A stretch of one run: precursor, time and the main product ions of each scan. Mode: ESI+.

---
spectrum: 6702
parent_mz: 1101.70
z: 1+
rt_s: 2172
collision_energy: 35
x: [665.25, 647.33, 1083.56, 1043.33, 485.23, 607.30, 892.44, 486.36, 504.16, 891.43, 988.53, 339.21, 970.44, 391.20]
y: [100, 29, 27, 18, 18, 9, 8, 8, 7, 6, 6, 5, 5, 4]

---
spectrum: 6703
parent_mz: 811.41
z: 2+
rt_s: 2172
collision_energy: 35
x: [736.98, 736.35, 680.49, 679.83, 722.62, 788.60, 1164.60, 1165.50, 666.12, 787.86, 801.91, 793.01, 1221.54, 1065.42]
y: [100, 79, 46, 36, 21, 20, 20, 19, 17, 14, 11, 10, 10, 9]

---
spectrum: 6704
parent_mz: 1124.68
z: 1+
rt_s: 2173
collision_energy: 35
x: [1065.66, 1066.64, 1106.66, 1105.66, 994.58, 995.70, 1038.67, 1096.74, 1095.65, 1037.61, 863.58, 898.58, 864.57, 899.54]
y: [100, 96, 25, 22, 7, 7, 4, 3, 3, 3, 3, 2, 2, 2]

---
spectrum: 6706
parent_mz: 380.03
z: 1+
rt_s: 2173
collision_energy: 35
x: [311.94]
y: [100]

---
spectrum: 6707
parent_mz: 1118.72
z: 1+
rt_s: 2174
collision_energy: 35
x: [1100.67, 910.44, 962.51, 1013.73, 907.44, 575.63, 802.23, 949.07, 795.23, 779.73]
y: [100, 91, 66, 60, 40, 26, 22, 13, 13, 13]

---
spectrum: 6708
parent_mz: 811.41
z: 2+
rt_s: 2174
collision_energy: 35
x: [737.05, 736.35, 680.10, 788.18, 1164.53, 666.19, 1165.55, 722.69, 793.18, 681.09, 1065.53, 1221.55, 727.87, 794.01]
y: [100, 98, 77, 33, 25, 21, 18, 17, 11, 11, 10, 10, 10, 9]

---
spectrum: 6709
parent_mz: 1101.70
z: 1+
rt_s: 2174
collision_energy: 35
x: [665.22, 647.32, 1083.55, 1043.55, 485.31, 486.28, 891.38, 607.36, 504.36, 339.26, 892.36, 988.44, 970.54, 391.28]
y: [100, 28, 24, 17, 16, 8, 6, 6, 5, 5, 4, 4, 4, 4]

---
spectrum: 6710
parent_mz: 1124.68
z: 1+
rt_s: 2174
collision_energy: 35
x: [1065.67, 1066.63, 1106.65, 1105.71, 994.66, 995.64, 1038.76, 1095.63, 1037.62, 1096.70, 863.53, 864.50, 1061.76, 1062.78]
y: [100, 92, 24, 23, 7, 7, 4, 3, 3, 3, 2, 2, 2, 1]

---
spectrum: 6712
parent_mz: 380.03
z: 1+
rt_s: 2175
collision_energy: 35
x: [311.91]
y: [100]

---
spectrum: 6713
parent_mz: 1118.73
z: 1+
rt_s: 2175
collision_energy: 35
x: [781.74, 920.49, 1100.72, 339.32, 1060.54, 938.25, 911.91, 1118.83]
y: [100, 93, 82, 77, 77, 66, 51, 44]

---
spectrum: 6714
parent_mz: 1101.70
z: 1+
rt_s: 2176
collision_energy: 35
x: [665.36, 1083.60, 647.40, 485.30, 1043.41, 607.35, 664.70, 486.39, 891.34, 970.35, 892.30, 504.22, 1073.48, 988.47]
y: [100, 33, 32, 22, 21, 10, 9, 9, 8, 7, 6, 5, 3, 3]

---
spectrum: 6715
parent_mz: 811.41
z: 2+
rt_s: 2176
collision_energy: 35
x: [736.99, 680.46, 736.36, 679.81, 788.47, 722.72, 1164.50, 1165.53, 666.08, 801.94, 787.77, 1065.42, 1222.58, 794.09]
y: [100, 64, 60, 33, 22, 20, 19, 16, 16, 11, 11, 10, 9, 9]

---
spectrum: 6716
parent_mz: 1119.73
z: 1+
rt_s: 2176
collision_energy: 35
x: [722.50, 485.67, 837.56, 1091.64, 962.45, 522.47, 795.54, 736.50, 899.50, 910.61, 779.48, 939.39, 745.21, 1101.73]
y: [100, 76, 61, 56, 48, 45, 38, 33, 23, 23, 23, 20, 18, 12]

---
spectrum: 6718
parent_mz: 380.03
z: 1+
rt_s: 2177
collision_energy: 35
x: [311.93]
y: [100]

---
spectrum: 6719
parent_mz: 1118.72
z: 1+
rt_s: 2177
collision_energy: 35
x: [1100.45, 1054.26, 938.66, 877.48, 989.28, 743.33, 748.21, 707.32, 1010.41]
y: [100, 47, 26, 23, 22, 16, 10, 8, 7]

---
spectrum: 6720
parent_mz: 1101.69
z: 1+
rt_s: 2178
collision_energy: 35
x: [665.31, 647.26, 1083.56, 1043.38, 485.25, 891.40, 486.25, 607.32, 988.47, 892.48, 970.46, 598.33, 745.39, 339.29]
y: [100, 27, 23, 18, 16, 7, 7, 7, 7, 6, 5, 5, 5, 4]

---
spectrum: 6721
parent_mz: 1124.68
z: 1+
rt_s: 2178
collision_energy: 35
x: [1066.65, 1065.75, 1106.66, 1105.75, 995.61, 994.55, 1038.61, 1096.62, 899.54, 1067.60, 863.54, 1095.80, 864.58, 1037.53]
y: [100, 48, 24, 10, 9, 5, 4, 3, 2, 2, 2, 2, 2, 1]

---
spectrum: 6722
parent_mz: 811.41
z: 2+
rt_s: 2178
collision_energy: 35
x: [736.97, 680.12, 736.26, 788.56, 722.73, 1164.58, 1165.57, 666.21, 681.01, 1222.63, 1065.56, 794.16, 1221.65, 793.28]
y: [100, 59, 46, 19, 17, 16, 16, 15, 14, 11, 9, 8, 7, 7]

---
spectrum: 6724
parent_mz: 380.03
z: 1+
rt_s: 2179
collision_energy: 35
x: [311.90]
y: [100]

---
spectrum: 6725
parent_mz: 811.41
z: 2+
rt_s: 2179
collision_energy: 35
x: [736.60, 680.52, 679.86, 788.14, 737.44, 1164.56, 666.15, 722.66, 1165.58, 1065.55, 1221.64, 793.56, 801.75, 994.44]
y: [100, 28, 27, 20, 18, 15, 14, 13, 11, 9, 7, 7, 5, 5]

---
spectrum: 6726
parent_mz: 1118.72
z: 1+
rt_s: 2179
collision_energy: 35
x: [750.53, 1100.66, 829.43, 682.17, 643.43, 540.17, 1054.27]
y: [100, 73, 36, 28, 19, 19, 17]

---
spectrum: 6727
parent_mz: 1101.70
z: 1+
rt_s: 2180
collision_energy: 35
x: [665.29, 647.34, 1083.63, 1043.47, 485.22, 607.28, 891.41, 970.44, 486.31, 339.19, 504.31, 892.32, 598.30, 988.54]
y: [100, 30, 21, 17, 16, 8, 7, 7, 5, 5, 4, 4, 4, 3]

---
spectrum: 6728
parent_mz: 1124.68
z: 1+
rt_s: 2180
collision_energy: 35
x: [1065.66, 1066.65, 1105.65, 1106.66, 994.58, 995.70, 1037.66, 1096.58, 1038.69, 863.51, 1095.60, 864.48, 898.69, 1061.68]
y: [100, 85, 24, 21, 8, 7, 4, 3, 3, 3, 3, 2, 2, 2]

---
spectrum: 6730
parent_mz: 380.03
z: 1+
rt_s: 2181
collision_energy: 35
x: [311.97]
y: [100]

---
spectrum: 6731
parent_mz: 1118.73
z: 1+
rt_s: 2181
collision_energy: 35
x: [1101.60, 1074.61, 1100.61, 907.54, 1091.62, 958.30, 956.47, 666.36, 893.80, 1082.73, 540.08, 1069.97, 575.32]
y: [100, 88, 81, 52, 49, 46, 45, 38, 27, 25, 25, 22, 21]

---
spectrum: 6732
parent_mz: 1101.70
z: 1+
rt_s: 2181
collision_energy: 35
x: [665.32, 647.24, 1083.60, 1043.41, 485.24, 891.29, 486.16, 607.23, 892.45, 339.29, 632.26, 970.46, 504.35, 619.34]
y: [100, 27, 26, 20, 18, 8, 8, 6, 5, 5, 5, 4, 4, 3]

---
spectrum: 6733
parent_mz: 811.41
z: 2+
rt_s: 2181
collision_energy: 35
x: [736.70, 680.17, 737.51, 788.21, 1165.59, 1164.53, 722.70, 680.98, 666.61, 788.92, 794.04, 793.29, 1066.52, 1222.60]
y: [100, 48, 19, 18, 15, 13, 12, 11, 10, 8, 7, 6, 6, 5]

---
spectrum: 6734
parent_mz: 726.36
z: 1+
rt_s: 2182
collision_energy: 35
x: [707.28, 608.32, 609.26, 627.66, 626.90, 708.38, 610.49, 667.37, 613.42, 487.36, 508.52, 514.37, 628.58, 413.32]
y: [100, 75, 65, 43, 38, 33, 20, 20, 18, 16, 12, 11, 11, 10]

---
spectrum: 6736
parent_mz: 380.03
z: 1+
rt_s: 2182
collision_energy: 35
x: [311.99]
y: [100]

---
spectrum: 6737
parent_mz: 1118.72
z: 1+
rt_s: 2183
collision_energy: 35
x: [665.43, 948.67, 976.71, 788.16, 618.32, 794.56]
y: [100, 50, 34, 30, 27, 11]

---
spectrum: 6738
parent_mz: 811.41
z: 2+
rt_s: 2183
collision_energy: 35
x: [736.74, 680.19, 737.59, 788.19, 1165.55, 681.04, 666.34, 722.70, 788.96, 793.93, 1164.53, 1221.82, 1222.64, 1166.49]
y: [100, 64, 30, 21, 18, 15, 15, 13, 11, 11, 10, 7, 7, 7]

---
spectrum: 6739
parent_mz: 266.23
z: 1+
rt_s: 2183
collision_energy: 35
x: [249.00, 238.06, 201.98, 251.07, 250.03, 166.07, 167.08, 174.00, 222.96, 203.01, 137.98, 257.21, 239.00, 195.09]
y: [100, 69, 44, 17, 12, 6, 6, 5, 4, 2, 2, 2, 2, 1]

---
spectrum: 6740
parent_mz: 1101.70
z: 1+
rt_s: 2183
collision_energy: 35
x: [665.30, 647.35, 1083.62, 1043.55, 485.26, 607.29, 486.24, 891.53, 970.53, 892.45, 339.14, 504.32, 988.47, 391.18]
y: [100, 27, 26, 14, 14, 10, 7, 6, 5, 5, 5, 4, 4, 4]

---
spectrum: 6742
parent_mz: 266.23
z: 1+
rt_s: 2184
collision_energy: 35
x: [238.01, 249.10, 201.95, 251.11, 250.00, 166.08, 174.11, 167.04, 239.19, 194.99, 138.21, 223.01, 203.23, 136.44]
y: [100, 100, 57, 34, 16, 13, 10, 8, 5, 4, 4, 2, 2, 2]

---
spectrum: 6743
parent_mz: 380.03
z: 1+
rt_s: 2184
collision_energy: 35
x: [311.89]
y: [100]

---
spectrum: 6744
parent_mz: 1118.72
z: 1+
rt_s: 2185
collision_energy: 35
x: [795.29, 776.07, 1100.54, 1061.62, 681.51, 956.67, 682.49, 1091.63, 1038.62]
y: [100, 75, 66, 61, 44, 38, 33, 21, 18]

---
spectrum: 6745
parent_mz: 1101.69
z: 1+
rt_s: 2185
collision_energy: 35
x: [665.26, 1083.59, 647.26, 485.28, 1043.40, 607.28, 970.41, 486.22, 891.47, 339.19, 892.31, 504.30, 988.37, 1073.50]
y: [100, 35, 35, 22, 18, 9, 9, 9, 8, 6, 6, 5, 4, 4]

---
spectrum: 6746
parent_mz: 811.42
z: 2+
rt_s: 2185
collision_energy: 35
x: [736.59, 680.50, 679.77, 737.48, 788.11, 1164.49, 666.11, 1165.51, 1065.47, 723.04, 722.40, 1221.59, 793.24, 801.71]
y: [100, 29, 26, 19, 17, 15, 13, 11, 8, 7, 7, 6, 6, 6]

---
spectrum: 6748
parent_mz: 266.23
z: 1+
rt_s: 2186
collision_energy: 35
x: [238.09, 249.03, 202.10, 251.02, 250.00, 166.05, 167.11, 173.97, 223.00, 203.03, 239.23, 138.14, 195.09, 229.83]
y: [100, 65, 54, 30, 21, 11, 10, 9, 5, 4, 4, 4, 3, 3]

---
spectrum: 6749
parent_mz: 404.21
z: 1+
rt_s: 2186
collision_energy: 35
x: [387.02, 369.11, 226.17, 336.08, 395.99, 229.13, 280.98, 348.57, 387.68]
y: [100, 2, 2, 1, 1, 1, 1, 1, 1]

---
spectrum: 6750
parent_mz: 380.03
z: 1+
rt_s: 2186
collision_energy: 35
x: [311.93]
y: [100]

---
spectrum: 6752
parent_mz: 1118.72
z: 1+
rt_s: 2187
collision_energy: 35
x: [1100.74, 837.21, 968.30, 1006.91, 946.71, 615.36, 794.72, 537.24, 624.73, 1074.63]
y: [100, 39, 27, 27, 23, 20, 18, 15, 11, 4]

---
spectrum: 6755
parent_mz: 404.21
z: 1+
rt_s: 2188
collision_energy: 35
x: [387.07, 369.26]
y: [100, 2]

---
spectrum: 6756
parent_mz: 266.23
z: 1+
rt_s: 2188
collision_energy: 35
x: [237.98, 249.02, 202.00, 251.01, 166.10, 249.95, 167.05, 223.01, 174.04, 202.79, 174.96, 137.97, 238.99, 220.87]
y: [100, 56, 49, 19, 13, 10, 9, 8, 7, 4, 3, 2, 2, 2]

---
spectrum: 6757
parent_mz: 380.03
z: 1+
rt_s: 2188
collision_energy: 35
x: [311.91]
y: [100]

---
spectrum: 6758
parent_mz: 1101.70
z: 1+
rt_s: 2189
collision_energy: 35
x: [665.34, 1083.63, 647.23, 1043.45, 485.25, 607.41, 892.44, 339.27, 486.32, 536.26, 891.33, 970.46, 504.33, 514.10]
y: [100, 29, 27, 21, 16, 15, 7, 6, 4, 4, 4, 4, 4, 3]

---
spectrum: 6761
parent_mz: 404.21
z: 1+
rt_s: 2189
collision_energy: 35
x: [387.12, 386.44, 281.13, 369.24]
y: [100, 14, 2, 1]

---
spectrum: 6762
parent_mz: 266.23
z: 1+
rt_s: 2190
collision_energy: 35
x: [249.01, 238.05, 201.96, 250.17, 251.07, 248.37, 166.05, 168.00, 167.06, 173.88, 222.13, 230.28, 266.14, 222.99]
y: [100, 50, 34, 14, 14, 9, 4, 3, 3, 3, 2, 2, 2, 2]

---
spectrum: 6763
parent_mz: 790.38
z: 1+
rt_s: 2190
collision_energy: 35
x: [767.83, 772.61, 691.70, 677.56, 760.57, 716.01, 771.14, 632.11, 673.36, 628.82, 477.19, 277.20, 610.64, 516.35]
y: [100, 81, 74, 70, 69, 62, 59, 45, 43, 42, 36, 34, 34, 33]

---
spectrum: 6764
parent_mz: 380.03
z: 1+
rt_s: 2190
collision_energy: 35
x: [311.94]
y: [100]

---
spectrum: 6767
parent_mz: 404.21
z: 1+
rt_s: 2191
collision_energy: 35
x: [387.19, 386.46, 281.13, 369.18]
y: [100, 12, 3, 2]

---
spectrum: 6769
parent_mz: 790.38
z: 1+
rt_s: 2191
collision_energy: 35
x: [771.67, 772.64, 383.13, 441.07, 403.48, 773.39, 404.27, 677.44, 347.43, 486.31, 758.13, 608.32, 758.81, 681.48]
y: [100, 70, 52, 48, 48, 42, 40, 39, 28, 28, 26, 25, 24, 24]

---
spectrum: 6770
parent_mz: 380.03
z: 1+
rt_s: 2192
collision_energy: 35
x: [311.89]
y: [100]

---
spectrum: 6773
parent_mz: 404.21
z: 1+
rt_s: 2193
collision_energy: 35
x: [386.99, 281.14, 369.04]
y: [100, 1, 1]

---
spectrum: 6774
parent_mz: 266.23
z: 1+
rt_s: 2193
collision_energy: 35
x: [238.06, 202.08, 251.06, 250.16, 166.04, 174.10, 249.46, 167.03, 248.71, 239.12, 138.10, 223.06, 206.74, 175.13]
y: [100, 48, 11, 11, 8, 7, 7, 6, 5, 2, 2, 2, 2, 1]

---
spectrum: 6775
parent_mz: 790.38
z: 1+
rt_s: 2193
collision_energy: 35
x: [377.03, 659.70, 340.88, 529.38, 772.78, 773.65, 556.48, 652.37, 692.75, 505.34, 384.26, 737.39, 553.45, 588.66]
y: [100, 71, 62, 60, 54, 51, 51, 51, 47, 47, 47, 44, 43, 42]

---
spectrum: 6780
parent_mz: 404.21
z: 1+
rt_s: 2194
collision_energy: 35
x: [387.08, 369.17]
y: [100, 2]

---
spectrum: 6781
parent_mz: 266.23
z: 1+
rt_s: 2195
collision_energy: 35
x: [249.06, 237.97, 202.10, 251.06, 166.15, 250.16, 174.08, 138.22, 167.03, 222.97, 257.36]
y: [100, 58, 33, 9, 7, 7, 4, 2, 2, 2, 1]

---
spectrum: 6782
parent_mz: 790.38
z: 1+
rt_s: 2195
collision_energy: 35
x: [754.02, 773.13, 771.43, 678.37, 562.19, 772.39, 716.26, 387.00, 607.22, 304.01, 347.02, 683.28, 674.40, 670.17]
y: [100, 76, 75, 46, 44, 39, 36, 34, 34, 30, 29, 27, 26, 25]

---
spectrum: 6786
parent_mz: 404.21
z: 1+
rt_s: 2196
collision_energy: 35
x: [387.17, 386.54, 369.23, 355.39, 176.16, 281.35, 384.64]
y: [100, 24, 4, 2, 2, 2, 1]

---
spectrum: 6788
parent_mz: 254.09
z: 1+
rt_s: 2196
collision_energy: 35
x: [152.08, 151.09, 239.07, 129.25, 130.02, 198.16, 226.13, 186.22, 153.29, 180.19, 227.28, 104.13, 107.20, 179.17]
y: [100, 87, 25, 18, 14, 12, 11, 8, 7, 5, 4, 4, 4, 3]

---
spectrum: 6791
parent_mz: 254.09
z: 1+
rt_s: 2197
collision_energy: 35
x: [152.13, 151.08, 239.17, 130.20, 240.12, 180.12, 129.16, 197.59, 198.23, 186.14, 155.36, 212.17, 183.09, 170.22]
y: [100, 71, 26, 17, 16, 13, 13, 8, 8, 7, 6, 5, 5, 4]

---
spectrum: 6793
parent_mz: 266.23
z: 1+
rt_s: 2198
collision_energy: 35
x: [238.10, 202.10, 166.07, 251.09, 174.14, 250.12, 223.04, 167.15, 248.12, 206.94, 137.88, 195.01, 203.01, 230.24]
y: [100, 73, 13, 11, 8, 8, 5, 4, 4, 3, 2, 2, 2, 2]

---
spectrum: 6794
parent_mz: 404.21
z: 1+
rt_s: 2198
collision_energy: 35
x: [387.13, 279.25, 386.42, 282.09, 246.46, 287.32, 253.12, 396.34, 288.30, 310.22, 359.52, 347.08, 283.16, 372.45]
y: [100, 99, 62, 42, 42, 38, 29, 29, 26, 21, 21, 14, 14, 13]

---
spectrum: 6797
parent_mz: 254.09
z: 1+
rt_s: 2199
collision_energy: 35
x: [152.10, 151.12, 239.14, 226.14, 198.15, 152.99, 130.03, 129.15, 238.28, 180.26, 167.95, 123.34, 186.10, 254.09]
y: [100, 79, 21, 15, 12, 12, 10, 10, 9, 9, 5, 4, 4, 4]

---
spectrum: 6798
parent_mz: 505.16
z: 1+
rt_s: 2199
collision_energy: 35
x: [253.22, 309.33, 258.96, 277.41, 456.84, 395.09, 222.91, 419.03, 469.06, 325.17, 349.12, 343.40, 304.10, 444.13]
y: [100, 21, 15, 14, 14, 13, 11, 9, 9, 9, 9, 9, 8, 8]

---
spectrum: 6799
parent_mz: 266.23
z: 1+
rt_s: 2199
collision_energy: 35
x: [238.07, 202.01, 251.00, 166.20, 249.96, 174.04, 167.16, 222.30, 223.11, 248.16, 174.97, 129.17, 203.06, 252.28]
y: [100, 56, 25, 9, 8, 7, 5, 3, 3, 2, 2, 2, 1, 1]

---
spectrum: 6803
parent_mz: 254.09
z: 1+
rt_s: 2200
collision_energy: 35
x: [151.14, 152.22, 239.19, 198.23, 130.13, 238.14, 226.18, 167.98, 240.04, 186.17, 153.08, 212.34, 107.14, 178.99]
y: [100, 84, 30, 16, 12, 10, 9, 8, 8, 8, 7, 7, 6, 6]

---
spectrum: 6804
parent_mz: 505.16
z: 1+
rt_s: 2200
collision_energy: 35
x: [487.09, 488.95, 253.25, 487.84, 331.25, 329.27, 351.58, 341.44, 161.36, 431.09, 469.24, 282.08, 249.23, 289.46]
y: [100, 72, 38, 37, 30, 24, 21, 21, 20, 18, 18, 15, 13, 13]

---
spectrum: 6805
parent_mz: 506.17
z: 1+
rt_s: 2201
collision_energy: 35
x: [253.13, 254.09, 487.43, 457.35, 461.40, 427.31, 393.34, 447.45, 216.07, 312.32, 309.48, 421.09, 445.48, 259.14]
y: [100, 74, 4, 3, 2, 2, 2, 2, 2, 1, 1, 1, 1, 1]

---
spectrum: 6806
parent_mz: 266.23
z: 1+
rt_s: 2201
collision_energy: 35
x: [237.97, 202.10, 250.20, 166.06, 167.07, 251.10, 222.98, 174.09, 195.06, 242.82, 138.18, 239.05, 222.01]
y: [100, 60, 16, 14, 9, 7, 4, 4, 3, 3, 2, 1, 1]

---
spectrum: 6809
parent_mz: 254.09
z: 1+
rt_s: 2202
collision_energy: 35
x: [151.13, 152.17, 239.09, 198.14, 225.66, 226.36, 153.06, 237.36, 157.91, 240.13, 103.28, 185.23, 154.15, 183.55]
y: [100, 67, 52, 24, 20, 13, 8, 7, 7, 7, 6, 6, 6, 5]

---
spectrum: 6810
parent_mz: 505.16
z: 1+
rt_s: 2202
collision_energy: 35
x: [487.48, 253.35, 438.34, 476.22, 505.39, 469.17, 277.43, 153.28, 421.53, 280.09, 199.08, 186.03, 486.47, 423.21]
y: [100, 47, 47, 31, 22, 21, 20, 20, 19, 16, 15, 15, 14, 11]

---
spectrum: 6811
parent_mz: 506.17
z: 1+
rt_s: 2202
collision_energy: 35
x: [253.11, 254.17, 359.27, 460.49, 365.40, 414.42, 407.21, 488.28, 487.21, 448.28, 434.53, 317.26, 401.58, 432.78]
y: [100, 89, 3, 3, 3, 3, 3, 3, 2, 2, 2, 2, 2, 2]

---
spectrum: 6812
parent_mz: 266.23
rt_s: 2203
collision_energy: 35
x: [237.91, 202.06, 166.03, 251.06, 174.03, 250.15, 223.00, 203.10, 167.11, 195.14, 224.91, 239.20, 256.71]
y: [100, 55, 15, 8, 8, 7, 3, 2, 2, 2, 1, 1, 1]

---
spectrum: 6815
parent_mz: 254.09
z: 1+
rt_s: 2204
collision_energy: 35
x: [151.14, 152.18, 239.15, 197.91, 180.31, 168.04, 129.48, 226.30, 130.20, 186.23, 153.02, 212.24, 167.26, 236.73]
y: [100, 86, 35, 24, 22, 10, 9, 9, 9, 7, 6, 6, 4, 4]

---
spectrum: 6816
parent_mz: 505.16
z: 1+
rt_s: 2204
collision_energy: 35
x: [487.51, 460.99, 253.15, 462.27, 395.65, 380.76, 459.01, 432.70, 441.51, 365.30, 304.35, 347.22, 435.12, 195.35]
y: [100, 45, 37, 32, 31, 22, 19, 19, 18, 18, 17, 17, 14, 14]

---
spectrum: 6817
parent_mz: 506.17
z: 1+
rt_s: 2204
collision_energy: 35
x: [254.22, 253.11, 470.29, 375.99, 488.39, 266.08, 505.87, 193.13, 392.52, 487.65, 377.04, 333.66, 283.56, 224.32]
y: [100, 87, 3, 2, 2, 2, 2, 2, 1, 1, 1, 1, 1, 1]

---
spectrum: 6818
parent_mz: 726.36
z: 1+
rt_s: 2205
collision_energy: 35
x: [609.43, 627.45, 628.52, 608.40, 667.36, 707.42, 708.30, 476.55, 465.13, 640.12, 690.39, 607.28, 602.88, 501.52]
y: [100, 73, 48, 42, 32, 31, 25, 24, 22, 21, 21, 20, 20, 20]

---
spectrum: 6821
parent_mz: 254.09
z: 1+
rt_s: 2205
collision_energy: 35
x: [152.07, 151.04, 226.22, 130.14, 240.12, 153.00, 185.71, 239.15, 129.17, 183.19, 155.16, 236.32, 198.10, 227.02]
y: [100, 86, 34, 26, 26, 25, 20, 19, 14, 11, 11, 11, 11, 8]

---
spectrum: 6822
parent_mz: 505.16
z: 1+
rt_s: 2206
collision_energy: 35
x: [253.11, 287.38, 379.39, 339.50, 430.71, 459.46, 225.55, 462.14, 351.52, 386.25, 461.11, 475.47, 276.83, 397.02]
y: [100, 36, 36, 33, 30, 30, 26, 25, 21, 18, 16, 16, 15, 15]

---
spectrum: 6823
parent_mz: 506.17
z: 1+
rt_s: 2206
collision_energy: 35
x: [253.16, 254.10, 488.22, 338.52, 151.22, 321.40, 408.39, 229.67, 209.22, 463.41, 251.31, 196.31, 487.15, 460.31]
y: [100, 80, 7, 2, 2, 2, 2, 2, 2, 2, 2, 2, 2, 1]

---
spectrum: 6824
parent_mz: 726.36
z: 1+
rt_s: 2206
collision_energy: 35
x: [627.41, 609.38, 707.26, 628.55, 311.07, 608.30, 685.24, 614.53, 405.44, 307.35, 435.15, 625.68, 351.16, 708.43]
y: [100, 76, 42, 34, 27, 25, 16, 15, 14, 14, 13, 12, 11, 10]

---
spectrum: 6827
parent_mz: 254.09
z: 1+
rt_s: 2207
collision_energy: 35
x: [152.10, 151.08, 239.20, 129.13, 226.08, 168.19, 170.12, 237.20, 186.09, 254.09, 155.37, 190.02, 212.11, 130.29]
y: [100, 95, 26, 15, 14, 9, 5, 5, 4, 4, 4, 4, 4, 4]

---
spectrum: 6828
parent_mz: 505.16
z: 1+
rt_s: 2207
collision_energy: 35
x: [253.13, 487.38, 485.39, 470.08, 207.10, 488.84, 329.27, 415.41, 210.52, 463.56, 342.06, 276.99, 339.22, 407.31]
y: [100, 43, 37, 35, 23, 17, 17, 16, 16, 14, 13, 13, 12, 12]

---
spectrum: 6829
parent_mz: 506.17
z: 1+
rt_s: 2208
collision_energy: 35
x: [254.16, 253.22, 488.35, 335.28, 222.06, 175.39, 238.40, 489.83, 433.85, 401.19, 239.50, 474.12, 437.97, 369.56]
y: [100, 75, 14, 12, 10, 8, 7, 7, 7, 7, 5, 5, 5, 5]

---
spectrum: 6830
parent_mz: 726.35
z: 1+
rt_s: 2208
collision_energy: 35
x: [609.24, 627.33, 608.20, 703.02, 707.57, 628.17, 612.79, 708.39, 565.09, 586.06, 630.18, 474.16, 395.08, 421.13]
y: [100, 74, 52, 41, 33, 30, 27, 25, 18, 16, 15, 15, 14, 13]

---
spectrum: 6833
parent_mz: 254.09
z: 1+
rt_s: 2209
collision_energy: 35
x: [151.04, 152.07, 239.21, 130.07, 103.08, 170.22, 186.11, 198.16, 238.15, 152.83, 226.08, 148.24, 120.14, 166.13]
y: [100, 83, 21, 14, 9, 9, 6, 6, 5, 5, 4, 4, 3, 3]

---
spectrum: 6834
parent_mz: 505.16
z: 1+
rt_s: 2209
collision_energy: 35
x: [253.22, 486.54, 487.40, 250.89, 276.20, 413.43, 396.97, 406.29, 207.42, 209.23, 363.24, 293.52, 195.02, 448.31]
y: [100, 13, 12, 8, 8, 7, 7, 7, 7, 6, 6, 6, 5, 5]

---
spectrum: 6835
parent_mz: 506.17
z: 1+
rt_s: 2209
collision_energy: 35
x: [254.21, 253.12, 488.07, 470.21, 413.77, 438.03, 448.75, 489.52, 277.30, 224.89, 463.79, 488.81, 283.17, 341.57]
y: [100, 95, 18, 16, 13, 13, 12, 12, 10, 9, 8, 6, 6, 6]

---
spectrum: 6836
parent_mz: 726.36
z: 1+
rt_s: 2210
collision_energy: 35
x: [609.20, 627.27, 614.52, 608.32, 628.46, 564.52, 613.43, 540.94, 474.15, 584.39, 685.30, 421.03, 392.19, 708.24]
y: [100, 67, 39, 33, 31, 27, 20, 20, 16, 14, 13, 12, 10, 10]

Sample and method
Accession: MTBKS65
